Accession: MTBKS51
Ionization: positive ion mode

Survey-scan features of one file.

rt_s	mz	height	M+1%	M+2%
346	592.181	1.7e2	-	-
346	624.227	4.3e1	-	-
349	171.998	4.0e1	-	-
350	182.982	5.3e1	-	-
354	398.172	5.8e1	18	-
354	532.054	4.8e1	-	-
354	236.123	1.2e2	-	-
354	252.115	7.2e1	-	-
354	451.075	6.0e1	36	-
354	202.134	4.8e1	-	-
354	182.987	4.3e1	-	-
355	111.986	4.2e1	-	-
355	414.163	5.7e1	-	-
358	186.962	1.0e2	-	-
360	154.996	6.0e1	-	-
360	182.983	4.5e1	-	-
361	355.123	4.0e1	-	-
368	102.018	5.8e1	-	-
368	543.203	5.6e1	-	-
368	543.211	5.3e1	-	-
371	575.178	1.3e2	33	9
372	207.070	6.3e1	-	-
373	154.992	6.3e1	-	-
380	543.208	1.8e2	-	-
380	111.987	4.1e1	-	-
381	543.212	1.8e2	-	-
381	191.151	4.5e1	-	-
381	597.129	4.5e1	-	-
381	525.200	1.2e2	-	-
382	182.984	4.6e1	-	-
386	146.069	5.0e1	-	-
389	110.022	6.4e1	-	-
391	182.987	4.2e1	-	-
399	112.020	5.5e1	-	-
399	111.988	4.9e1	-	-
400	182.982	4.9e1	-	-
403	111.987	4.3e1	-	-
407	130.972	1.4e2	-	-
407	102.017	5.9e1	-	-
407	172.000	4.2e1	-	-
